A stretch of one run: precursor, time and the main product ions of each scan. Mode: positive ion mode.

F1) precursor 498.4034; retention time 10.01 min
low	76.1003,110.9774,209.1648,210.1491,216.9623,217.0312,218.0136,241.1126,263.1790,323.2003,336.2282,407.2108,407.3798,407.4019
mid	216.9689,324.2037,435.3330
top	453.3433

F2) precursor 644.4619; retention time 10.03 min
mid	131.9710,227.1756,245.1858,297.2953,336.2277,354.2384,405.6510,436.3171,454.3268,471.3516,626.2956
high	210.1487,228.1594,563.3798
top	337.2119,355.2222,581.3906,599.4011

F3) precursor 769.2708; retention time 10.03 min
low	75.9453,75.9491,91.1051,127.1657,159.1251,405.6990,405.7149,405.7296,419.1314,571.1788,573.1957,607.2148,658.3400,740.9767,755.4767
mid	215.8281,572.1859
top	769.2671

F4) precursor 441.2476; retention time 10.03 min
low	84.0812,99.9867,104.1074,123.0418,152.0174,185.0766,261.1824,308.0000,355.8965,383.2876,405.6508,405.6725,405.6873
mid	184.0731,201.0369,203.0525,263.1980
top	441.2460

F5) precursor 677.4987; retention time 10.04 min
mid	121.8645,147.9874,191.0699,390.1487,505.3327,635.6047
high	83.0463,133.0500,210.1486,271.2501,304.3660,316.3076,401.3046,405.3915,405.4799,405.4951
top	580.4068,677.4961

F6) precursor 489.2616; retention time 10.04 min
low	56.0502,74.0607,119.0857,131.0856,143.0854,145.1010,156.0654,196.0966,210.1124,211.1479,252.1598,284.2004,302.2113,489.2606
mid	187.1479,366.2271
high	330.2061
top	348.2167

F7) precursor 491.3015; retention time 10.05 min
low	103.8935,140.9680,181.9038,203.1591,217.8925,217.8974,217.9021,217.9078,241.0818,242.9981,304.3763,332.2133,349.2206,350.2231,405.3047,405.3259,480.9785
top	491.2992

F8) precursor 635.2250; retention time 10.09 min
low	75.9510,83.0143,89.0600,216.1686,245.0294,267.9605,301.3392,405.6679,405.6836,405.6987,405.7245,456.4781,538.2477
mid	120.9663,216.8832,555.2562,578.2723
top	537.2455

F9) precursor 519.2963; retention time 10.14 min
mid	82.9114,85.0289,112.0342,115.0879,137.0595,236.1871,254.1373,332.2437,335.1992,337.2161,355.2264,373.2360,405.4757,447.2530,465.2630,483.2722
high	519.2949
top	215.8465

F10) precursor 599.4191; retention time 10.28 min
low	75.8802,98.9783,124.0534,271.8166,354.8343,358.9645
mid	209.1648,228.1592,336.2277,337.2121,355.2227,454.3273,541.2979,563.3800,581.3909
high	210.1488
top	215.1783,599.4177

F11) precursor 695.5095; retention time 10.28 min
low	55.0587,101.1174,149.1258,217.9422,225.7987,226.1436,337.2118,362.9910,405.6885,426.3034,565.5316,659.4865
mid	210.1487,217.0476,217.0543,405.7026
high	677.4960
top	695.5064

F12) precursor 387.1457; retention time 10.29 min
low	128.0707,137.0597,182.1539,209.1647,245.1859,387.1434
mid	100.1125,151.0389,181.0495,191.0702,227.1753,259.2017,355.2226,369.2383
high	228.1594,242.1750,337.2121
top	210.1488

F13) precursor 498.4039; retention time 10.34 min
mid	51.0812,80.9484,145.1013,146.1044,188.9855,210.1485,244.1705,263.2907,264.1826,277.1942,323.2000,405.4319,405.4711,405.4891,445.0769
high	324.2035,435.3326
top	453.3432

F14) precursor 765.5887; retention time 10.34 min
mid	75.8757,75.9805,83.0195,114.0851,127.1273,128.8390,187.0500,191.0699,192.0732,227.0923,253.9207,331.9857,376.3228,405.4820,556.0561,564.3171,699.7278
top	765.5839

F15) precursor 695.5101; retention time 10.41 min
mid	215.1582,227.1753,228.1593,354.2385,436.3167,453.3430,568.4434,678.4800
high	226.1435,325.2482,336.2279,337.2120,470.3692,580.4065,677.4951
top	210.1488,215.1516,695.5059

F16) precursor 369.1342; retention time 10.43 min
low	70.0658,182.1538,207.0651,228.1592,291.1013,307.0964,323.2002,338.1149,339.1220
mid	242.1748,272.1854,309.1118,319.0963,337.2119,351.1955,369.1330
high	210.1487
top	337.1067

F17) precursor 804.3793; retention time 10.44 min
low	86.0970,261.1447,386.1353,405.4315,411.2042
mid	187.0869,215.1390,243.1338,245.0769,272.1756,300.1701,405.4668,405.4814,544.2405,679.7831,719.3251
high	431.1558
top	159.0916

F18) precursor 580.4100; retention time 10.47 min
mid	226.1911,245.1860,304.3783,335.2435,355.2222,404.3079,404.3266,404.3419,435.3332
high	210.1487,215.0543,228.1593,337.2119,562.3959,580.4066
top	209.1647,215.0614,336.2281

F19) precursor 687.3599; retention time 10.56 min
low	80.9193,132.0190,148.8972,254.1268,407.8517,407.8712,437.1234,480.2171,565.8719,683.1196
mid	407.8182,407.8344,507.2921
high	509.3084
top	215.2700,687.3556

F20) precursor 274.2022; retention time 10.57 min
low	90.9771,95.0859,164.9796,183.9900,186.0905,232.9284,233.0784,269.0992,274.2016
mid	190.0111,191.9408,206.0060,227.9623,232.9677
high	166.9950,209.9514
top	182.9899,251.0889

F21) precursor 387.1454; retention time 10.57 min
low	167.0703,245.1859,323.1963,355.1171
mid	100.1124,137.0596,151.0390,181.0494,191.0702,227.1754,259.2016,355.2225,369.2382,387.1433
high	228.1594,242.1750,337.2119
top	210.1488

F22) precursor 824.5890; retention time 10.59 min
mid	227.1754,355.2222,680.4949,697.5209,807.5597
high	228.1594,336.2281,337.2120,354.2382,436.3165,453.3431,454.3270,470.3697,471.3533,580.4073,806.5737
top	210.1486,824.5850

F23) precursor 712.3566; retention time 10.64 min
low	85.9574,95.8580,317.6885,336.2275,349.7066,463.1517,560.8285
mid	161.1324,210.1488,285.9008,323.2004,337.2120,341.2114,405.4880,663.5081,680.4390,680.5139
top	681.5172

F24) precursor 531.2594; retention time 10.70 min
mid	155.9876,161.1323,178.1867,215.2668,265.7987,265.8215,277.7244,279.9846,321.1838,323.2005,344.0866,351.1949,369.2044,405.7288,454.4285,517.4302,531.2589
top	215.2603

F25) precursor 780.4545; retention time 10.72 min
low	59.0376,64.8837,91.8707,125.9911,148.9295,295.8034,304.3653,491.2904,550.6685,679.5212,681.5170,699.4484
mid	184.0732,633.4017,716.4234
high	734.4332
top	717.4581,780.4537

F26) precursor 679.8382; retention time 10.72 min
mid	100.1123,143.1210,210.1486,228.1591,309.2533,326.2796,336.2276,405.4657,405.4826,435.3324,436.3165,436.3351,452.3588,453.3428,552.4485
high	209.1648,662.5042
top	661.5005

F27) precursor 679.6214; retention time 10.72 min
low	227.1751
mid	100.1124,226.1912,228.1594,309.2535,326.2800,337.2112,436.3166,453.3431,552.4478,562.3956,643.4904
high	209.1647,210.1487,336.2278,435.3325,452.3592
top	661.5005

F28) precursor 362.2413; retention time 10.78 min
low	100.1124,209.1644,210.1490,235.9669,293.6805,294.1727,298.7089,334.2277,339.0375,343.3065,343.7346,344.2306
mid	352.7399,353.2358
high	215.2204,343.2332
top	352.2383,362.2420

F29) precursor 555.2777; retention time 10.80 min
low	77.0739,86.0968,88.1120,93.0290,99.9474,104.1439,128.0527,128.9418,187.1844,207.1440,291.9825,364.3788,366.9803,405.4507,405.4673,405.4896
high	215.1522
top	555.2774

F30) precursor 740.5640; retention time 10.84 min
mid	62.0538,89.0305,254.0981,260.0197,320.9138,343.2620,376.9905,403.8394,404.3254,404.4377,510.4590,520.2542,537.0850,559.7788,661.5001,679.4573,684.6448
top	679.5110

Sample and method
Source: Euploea core
Acquired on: Q Exactive
Study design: Untargeted metabolomics of a gut segment (midgut, MG1) from the butterfly Euploea core.
Dataset: Euploeacore ECMG1gutsegment untargeted mzxml
Tags: euploea core
Repository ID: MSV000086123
